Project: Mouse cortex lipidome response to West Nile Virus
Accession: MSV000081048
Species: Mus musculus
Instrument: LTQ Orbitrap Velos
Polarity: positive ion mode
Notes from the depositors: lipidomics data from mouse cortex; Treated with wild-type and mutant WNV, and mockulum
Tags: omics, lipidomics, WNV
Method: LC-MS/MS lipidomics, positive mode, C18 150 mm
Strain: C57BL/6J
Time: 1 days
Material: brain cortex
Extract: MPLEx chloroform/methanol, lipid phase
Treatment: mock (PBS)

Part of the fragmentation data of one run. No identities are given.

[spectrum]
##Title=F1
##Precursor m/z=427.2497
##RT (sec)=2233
mass	Rel. Int.
269.1765	999
329.1022	693
261.0119	650
247.0087	520
178.9636	400
287.1815	228
129.0196	140
409.3473	61
263.0728	42
345.2156	39
111.0104	39
410.3317	32
277.0664	32
141.1380	30
194.9917	28
164.9534	27
279.0995	26
411.2904	25
347.1336	25
327.9471	22
343.2171	21
329.9982	21
315.1594	19
265.0690	15
261.8633	14
193.1345	13
367.2377	11
418.4389	10
147.0825	10
251.2541	10
331.2161	10

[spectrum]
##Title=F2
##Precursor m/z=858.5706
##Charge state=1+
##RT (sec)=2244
mass	Rel. Int.
207.9974	999
673.5142	374
184.0729	307
509.2033	221
120.9657	188
651.5324	139
760.4268	117
771.4888	58
531.1852	55
549.1943	46
675.4513	45
110.0204	34
319.9279	24
131.0853	21
487.2171	20
345.1626	20
185.0739	20
799.4571	19
109.1008	18
95.0853	17
267.2702	17
413.9417	16
274.9220	15
618.5797	14
465.9091	14
706.2821	14

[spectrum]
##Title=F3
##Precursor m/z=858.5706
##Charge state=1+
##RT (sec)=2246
mass	Rel. Int.
673.6023	999
771.5115	615
509.1649	344
760.5878	321
799.5283	200
651.6544	190
208.0465	102
840.5142	90
798.4177	62
718.6196	50
531.3690	43
549.2985	42
690.6698	38
841.3883	37
770.4392	35
815.5802	29
772.5740	24
652.5510	24
676.5616	23
800.6123	22
648.7176	21
691.5533	21
505.4471	20
742.6650	17
723.9889	16
808.3413	16
674.6213	16
251.2566	16
804.7401	15
500.2070	15
467.3547	14
641.5436	14
463.4253	14
573.1516	14
662.3729	13
717.6884	13

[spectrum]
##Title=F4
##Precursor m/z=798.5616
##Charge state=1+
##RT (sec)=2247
mass	Rel. Int.
615.4942	999
184.0728	428
146.9812	145
739.4868	80
575.5028	36
313.2741	19
185.0782	15
186.8854	14
140.9900	14
160.0911	14
341.3008	13
173.8809	12
130.0275	12
195.8001	11
172.9855	11

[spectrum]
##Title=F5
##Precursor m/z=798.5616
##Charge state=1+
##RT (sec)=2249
mass	Rel. Int.
739.5016	999
798.5725	135
615.5472	115
544.5260	51
657.6038	45
780.4761	42
184.1265	36
755.6466	32
738.5575	27
526.4932	27
580.1872	20
787.2734	18
658.2980	17
740.5769	14
736.6184	12

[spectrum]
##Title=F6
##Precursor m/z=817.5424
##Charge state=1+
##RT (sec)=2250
mass	Rel. Int.
481.3099	999
457.2297	969
719.5193	451
799.5763	323
676.5354	254
774.6328	194
559.5431	136
648.2627	128
759.5775	110
383.2604	110
800.7100	106
581.4183	99
730.5830	95
781.6294	95
455.3065	89
731.7159	86
744.0316	79
621.5908	73
465.2172	70
293.2307	67
790.4178	65
337.3571	65
767.6276	64
668.3616	63
645.6771	59
748.6228	57
696.2029	56
463.2819	53
480.5536	50
167.1431	50
408.1968	49
411.3352	49
738.5398	49
758.7915	49
703.5375	48
555.3857	47

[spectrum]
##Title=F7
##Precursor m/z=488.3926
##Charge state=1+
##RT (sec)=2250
mass	Rel. Int.
405.2739	999
471.3204	616
404.2701	512
349.3281	419
206.0723	409
348.3251	393
470.3310	335
387.2646	158
207.0764	151
140.0254	145
179.0614	125
204.0572	111
469.3363	111
233.0833	109
208.0886	108
443.3220	97
220.0867	81
184.1111	79
386.2621	76
205.0635	74
125.0143	72
171.1049	59
377.2784	56
156.1375	52
218.0714	48
234.0869	46
191.0614	46
435.3480	45
192.0643	45
209.0930	42
333.3307	42
95.0853	41
358.3337	40
180.0640	40
357.3198	37
300.3366	33

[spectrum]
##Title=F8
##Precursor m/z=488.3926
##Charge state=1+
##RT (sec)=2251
mass	Rel. Int.
471.3256	999
470.3929	561
472.3480	443
348.3440	195
405.2785	187
349.3878	131
469.7796	86
406.4077	75
443.4081	61
208.1602	32
403.1023	28
404.4405	26
432.3835	26
210.0923	25
388.3664	22
452.4268	22
172.0709	20
435.4417	20
430.2887	19
425.3656	18
249.1262	17
206.0517	16
407.1824	16
282.2527	16
429.1669	15
207.0855	14
473.2824	14
426.2682	12
220.1118	12
279.1338	11
457.3604	11
186.0925	11
284.2865	10
184.1551	10
329.0093	10
292.3265	10

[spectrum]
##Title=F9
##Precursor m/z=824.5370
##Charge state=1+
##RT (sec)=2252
mass	Rel. Int.
806.5864	999
748.5649	354
683.5120	272
788.6267	182
606.3840	148
765.4113	145
605.3009	112
766.3192	100
183.9338	87
763.5004	85
639.5551	83
665.6510	82
781.5952	79
387.2335	76
386.4406	53
568.3235	52
679.6244	50
641.5725	40
807.6514	38
556.3365	37
466.2240	36
557.2128	36
604.3383	31
607.2962	31
392.4164	30
808.7506	30
388.2343	29
385.3071	29
708.6984	29
768.5825	27
701.6777	26
389.1806	25
432.2536	24
780.4327	22
427.1696	21
540.4483	21

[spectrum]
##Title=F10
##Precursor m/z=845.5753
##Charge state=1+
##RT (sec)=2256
mass	Rel. Int.
219.1737	999
163.1113	472
364.1852	206
470.2270	110
662.4813	102
346.1758	80
184.0730	45
179.1067	34
107.0487	18
452.2137	16
704.4904	16
570.2050	13
526.2891	13
646.6849	13
182.8621	11
761.5511	11
780.6962	10
110.8917	10

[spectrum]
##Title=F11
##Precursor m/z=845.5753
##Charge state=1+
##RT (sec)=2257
mass	Rel. Int.
688.3505	999
632.2620	288
526.3526	114
219.0840	94
470.1894	90
786.5388	66
744.3490	64
576.3054	49
827.5959	26
802.5847	20
785.6328	17
525.7339	12
828.5300	11

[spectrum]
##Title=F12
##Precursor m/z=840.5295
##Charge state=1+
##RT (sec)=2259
mass	Rel. Int.
822.6289	999
606.3386	459
699.5431	213
779.4956	182
588.4331	173
341.3014	171
681.5404	146
622.3638	136
804.5500	112
663.5336	96
742.6632	76
447.4383	57
753.5709	51
655.5288	51
465.4632	51
310.2217	51
797.6228	49
761.4694	45
482.3283	43
755.5286	43
620.3622	37
485.2905	36
500.2324	32
574.2382	27
717.5516	27
781.5303	26
437.1908	26
633.5126	25
526.5251	24
796.5364	24
556.0713	23
823.6270	20
421.3464	19
404.3021	18
754.8795	17
743.5438	17

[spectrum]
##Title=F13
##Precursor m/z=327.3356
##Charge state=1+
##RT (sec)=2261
mass	Rel. Int.
98.9841	999
233.0354	344
153.0696	203
251.0457	146
174.9914	103
152.0615	64
229.1000	62
164.9223	53
228.0898	48
97.1019	45
215.0242	43
234.0373	42
224.9734	41
98.0158	39
199.9175	36
127.9776	35
210.2488	33
100.9283	31

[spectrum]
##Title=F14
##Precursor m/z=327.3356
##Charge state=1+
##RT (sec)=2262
mass	Rel. Int.
251.0105	999
309.2682	256
281.3021	191
174.9700	111
267.0887	56
283.0509	54
291.3091	52
310.2669	44
292.2327	44
177.1255	41
282.2310	38
285.6929	32
271.3113	28
133.1239	25
213.2354	25
158.0380	24
239.0779	23
253.2188	22
212.0192	21
299.2830	18
209.9975	17
242.1054	17
249.8670	16
209.0735	16
236.2286	15
53.0095	15
243.0135	13
233.0659	13
123.0990	11
159.1653	11
197.2267	10

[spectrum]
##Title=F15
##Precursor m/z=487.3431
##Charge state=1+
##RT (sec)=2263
mass	Rel. Int.
470.3527	999
469.3730	621
348.3514	289
404.3062	216
471.3534	208
386.3431	69
208.0387	66
405.3390	36
206.1271	29
292.3614	25
431.3470	21
170.1144	18
220.1203	16
184.1097	13
442.3822	12
441.3521	12
191.0873	11
179.1246	11

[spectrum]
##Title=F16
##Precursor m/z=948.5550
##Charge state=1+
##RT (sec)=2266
mass	Rel. Int.
861.4302	999
510.2059	351
511.2088	211
509.2033	205
860.4304	155
286.9892	116
862.4337	81
533.1891	70
164.9290	66
532.1891	62
863.5110	60
551.1960	58
550.2020	45
220.9053	44
839.4456	43
510.5653	38
485.2041	37
353.0120	34
876.9764	33
642.3610	33
398.4510	33
638.4146	33
861.6401	32
92.8891	30
192.9327	30
893.2856	28

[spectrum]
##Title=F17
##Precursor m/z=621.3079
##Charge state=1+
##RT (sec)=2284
mass	Rel. Int.
565.2605	999
621.3000	594
509.2207	142
377.1049	45
591.2698	39
565.9107	37
453.1590	13
433.1950	13
363.1752	12
321.0347	12

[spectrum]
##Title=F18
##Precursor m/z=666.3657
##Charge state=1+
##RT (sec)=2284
mass	Rel. Int.
621.3083	999
509.1850	342
565.2457	246
335.1760	63
279.1142	56
453.1186	55
117.0099	52
271.2047	48
535.2323	45
433.1528	42
215.1413	22
591.3026	17
377.0896	15
241.1956	15
223.0508	13
600.6423	12
150.1711	12
126.1397	11
598.2803	11
395.7481	11
106.8492	11

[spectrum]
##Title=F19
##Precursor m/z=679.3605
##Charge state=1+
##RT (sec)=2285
mass	Rel. Int.
662.4932	999
661.3951	479
585.1245	342
670.8065	319
590.3667	267
567.1761	250
373.3500	228
564.3489	211
491.3716	205
623.2436	201
420.1439	188
635.1086	172
227.2126	149
521.2639	146
553.3976	135
417.3072	130
506.3785	121
423.3876	115
629.5602	111
478.7206	101
539.2232	99
177.1842	97
574.7917	96
531.3905	95
428.2995	92
603.7119	89
573.6203	85
205.1091	83
324.3068	67
660.5171	66
291.1118	62
591.7058	55
621.2596	50
267.0303	49
449.3181	48
643.4894	47

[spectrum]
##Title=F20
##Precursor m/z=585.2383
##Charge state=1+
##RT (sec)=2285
mass	Rel. Int.
568.2067	999
211.1293	246
567.5794	173
339.9656	156

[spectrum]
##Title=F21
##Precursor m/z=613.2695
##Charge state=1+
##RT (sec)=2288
mass	Rel. Int.
595.4254	999
277.1230	361
476.6954	250
570.7887	249
194.8318	91
604.2271	81

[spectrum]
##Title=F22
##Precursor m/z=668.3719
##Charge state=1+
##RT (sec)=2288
mass	Rel. Int.
623.3145	999
511.1907	248
567.2520	159
510.1859	140
622.3127	122
566.2505	66
455.1268	38
337.1818	35
336.1797	33
509.1785	28
223.0504	27
272.2101	26
335.1734	23
280.1144	22
128.9526	21
216.1449	19
117.0094	19
279.1151	18
203.2450	17
404.7413	17
271.7968	16
165.9178	16
97.8646	15
330.3869	15
426.7754	14
177.2097	14
120.8600	14
544.5003	13
130.1281	13

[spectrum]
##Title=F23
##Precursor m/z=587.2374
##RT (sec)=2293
mass	Rel. Int.
570.2260	999
569.5169	393
211.1367	177
341.9965	84
212.1539	64
341.0659	48
339.9867	47
213.2173	46
568.6401	37
541.4904	25
550.9486	19
523.3278	18
567.5402	13

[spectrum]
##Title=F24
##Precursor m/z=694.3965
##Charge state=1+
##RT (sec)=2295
mass	Rel. Int.
638.4623	999
675.5643	646
676.7314	565
437.3091	522
519.3688	438
341.1898	352
620.9436	340
662.4081	321
636.6622	286
548.5612	268
362.0466	261
670.4144	260
650.4048	251
609.0685	232
243.2156	229
295.1977	223
537.3860	221
242.1213	217
637.7656	162
622.4056	123
561.3964	122
454.8152	117
596.5835	112
476.4544	104
186.0992	103
505.5198	97
633.4838	97
438.1220	94
551.3871	94
504.2038	82
635.1361	81
649.7351	80
137.1443	76
471.3601	68
506.1366	68
483.4796	63

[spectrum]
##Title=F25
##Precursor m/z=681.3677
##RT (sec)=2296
mass	Rel. Int.
583.4652	999
425.3677	943
662.5275	903
664.9578	885
646.9189	559
636.3063	545
663.4843	528
415.2397	399
561.6171	395
621.0660	369
608.9388	351
324.2508	305
145.1534	300
465.3211	276
581.5582	263
439.9301	253
617.6186	252
639.5723	251
509.6865	219
375.0924	206
421.9587	163
195.2202	159
225.2640	139
182.1999	131
596.0580	94

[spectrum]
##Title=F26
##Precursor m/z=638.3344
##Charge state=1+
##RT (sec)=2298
mass	Rel. Int.
582.2567	999
581.3411	108
540.3503	33
629.1428	27
620.4147	26
470.0902	24
453.4945	21
606.2045	20
328.1100	19
468.2035	19
311.3867	18
393.9696	15
489.5655	14
556.8517	12
278.0484	10
621.5164	10

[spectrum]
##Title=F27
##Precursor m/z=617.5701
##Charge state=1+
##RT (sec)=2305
mass	Rel. Int.
599.3655	999
361.3488	425
251.1871	411
515.1242	376
557.3828	322
561.2551	286
348.2197	286
532.2701	269
531.6221	265
339.3244	248
389.3843	242
277.1170	204
369.7643	179
351.2018	173
576.8500	145
600.4396	133
545.2073	120
573.3358	112
233.2586	111
448.7397	90
559.6827	68
476.4206	54

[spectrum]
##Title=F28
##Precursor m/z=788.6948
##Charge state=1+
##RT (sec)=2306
mass	Rel. Int.
435.3366	999
647.3974	208
730.5674	108
770.6041	105
184.0077	91
603.5618	87
712.6699	62
745.5726	56
433.3295	30
559.4304	30
648.3317	26
727.9928	23
404.2655	20
771.4886	19
341.4160	18
482.1638	18
339.3552	17
418.3094	17
436.2500	16
365.2255	15
758.2545	15
665.3749	14
506.3961	13
504.1495	13
419.3899	13
520.1633	13
757.5017	12
449.4317	12
369.3843	11
664.5895	10
392.3522	10

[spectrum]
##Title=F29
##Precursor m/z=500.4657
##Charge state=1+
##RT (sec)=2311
mass	Rel. Int.
455.4124	999
437.4212	631
482.2547	117
444.4222	73
483.3307	70
415.1627	62
469.0791	51
440.0720	46
383.2299	25
353.3592	21
424.1136	20
458.4326	19
456.1798	18
429.4424	18
442.2703	17
464.1234	16
359.0187	16
367.1117	15
470.1530	14
371.2890	14
268.2997	13
217.9080	13
443.2864	12
372.9667	12
428.5041	12
248.9977	12
279.1182	12
333.2472	11
397.1297	10
450.4942	10

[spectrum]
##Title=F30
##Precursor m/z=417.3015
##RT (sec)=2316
mass	Rel. Int.
400.2446	999
334.2089	507
205.9955	249
170.0259	89
278.2007	36
212.2704	34
214.2716	31
401.2339	26
399.3320	22
372.2629	17
335.0712	13
203.9657	12

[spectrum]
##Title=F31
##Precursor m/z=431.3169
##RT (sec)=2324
mass	Rel. Int.
414.2991	999
348.2365	543
320.8757	405
206.0182	226
318.8816	220
170.0215	102
414.9681	52
208.9043	40
226.1980	32
228.2860	30
210.9223	22
413.2570	13
343.0223	13
395.3478	11
320.0297	10

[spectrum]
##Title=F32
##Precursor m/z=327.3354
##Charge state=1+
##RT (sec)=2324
mass	Rel. Int.
233.0357	999
98.9840	907
153.0696	647
251.0465	468
229.1013	241
152.0623	175
215.0262	160
164.9203	135
234.0384	131
228.0931	125
215.0697	78
109.1011	71
137.0226	68

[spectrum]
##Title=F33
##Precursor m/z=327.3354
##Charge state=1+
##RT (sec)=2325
mass	Rel. Int.
250.9295	999
281.2937	321
309.2551	251
310.2238	95
267.1397	70
174.9997	65
299.2939	59
271.2254	51
244.9467	44
132.9690	35
282.2157	31
183.0878	28
139.0632	27
255.2185	27
268.2767	25
137.0622	24
249.1899	23
243.1001	23
284.2198	22
292.2744	22
293.3376	22
155.1510	21
127.1576	21
241.0467	20
199.0286	17

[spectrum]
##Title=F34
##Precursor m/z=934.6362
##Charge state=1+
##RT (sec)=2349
mass	Rel. Int.
749.2827	999
731.4283	288
805.4454	282
693.4279	204
861.6328	102
899.6670	78
916.4883	78
675.3865	75
849.0070	66
847.5525	64
843.6136	63
860.7369	57
859.5500	54
849.8419	50
592.3733	47
787.3353	46
890.6188	41
639.4575	40
808.8584	40
606.2442	40
527.2880	40
583.4296	38
581.2138	36
788.6746	36
875.6984	36
535.4432	34
732.6781	34
630.4633	33
917.6572	32
749.9758	31
871.7515	31
923.2185	30
876.8269	29
891.6121	29
723.5022	26
694.2903	25

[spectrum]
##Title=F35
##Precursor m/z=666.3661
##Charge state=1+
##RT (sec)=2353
mass	Rel. Int.
621.3094	999
509.1844	404
565.2465	131
335.1761	106
279.1140	94
453.1212	87
271.2051	76
433.1529	53
223.0513	39
215.1425	27
213.1626	12
243.1737	12
159.0805	11

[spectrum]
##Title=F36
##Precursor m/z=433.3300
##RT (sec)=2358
mass	Rel. Int.
320.8875	999
322.9241	744
319.0161	133
275.0703	105
210.9272	104
293.2026	92
415.3607	87
416.3664	81
127.1460	80
289.0976	79
307.1548	66
322.1054	62
208.9844	52
141.1662	44
350.3304	40
377.1453	35
208.0757	28
323.9565	23
279.2257	22
349.2961	21
167.0045	19
398.4209	17
99.0332	15
373.3876	13
370.3557	13
226.2884	12
245.0243	12
388.2884	12
351.3899	11
359.3591	11

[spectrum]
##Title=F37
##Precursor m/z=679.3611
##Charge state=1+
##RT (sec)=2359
mass	Rel. Int.
660.6956	999
661.6448	866
647.3273	830
465.2366	696
532.4180	568
623.2886	525
344.2436	522
281.1778	444
453.2747	437
668.5031	369
415.2432	359
252.2892	357
325.3181	345
410.1804	324
636.5452	297
359.2281	293
388.1099	249
595.2368	244
493.1755	197
593.9641	185
175.0885	163
662.5690	149
441.1664	144
626.7012	135

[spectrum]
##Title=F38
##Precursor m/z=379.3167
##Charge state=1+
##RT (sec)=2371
mass	Rel. Int.
361.3863	999
362.0190	454
343.1360	267
233.2537	202
203.1645	170
317.3375	151
315.2371	121
333.1172	114
269.1955	100
293.9434	89
271.1255	83
334.8552	81
97.0604	76
375.1874	59
337.2332	53

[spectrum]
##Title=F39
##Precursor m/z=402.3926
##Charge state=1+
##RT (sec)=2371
mass	Rel. Int.
283.2635	999
135.0390	967
118.0415	797
384.3311	295
136.0421	231
350.0316	177
330.2393	164
271.9134	147
251.1511	144
273.2153	144

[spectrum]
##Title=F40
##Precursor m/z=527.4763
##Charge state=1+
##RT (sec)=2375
mass	Rel. Int.
509.4086	999
510.3453	878
482.4042	713
471.0734	213
464.4229	185
386.3195	163
481.2831	156
499.3474	149
469.2860	141
485.0567	124
453.4403	121
518.6892	115
411.2432	115
342.2346	114
439.3240	104
468.3071	101
397.1742	99
467.1695	95
339.2670	85
495.3514	83
367.2716	74
497.5089	74
493.0828	72
455.5182	71
341.3946	70
454.3749	70
357.0803	69
309.2408	69
371.0983	64
409.4456	63
483.3044	60
442.0301	60
401.3049	59
364.8348	59
261.2638	58
395.2049	57
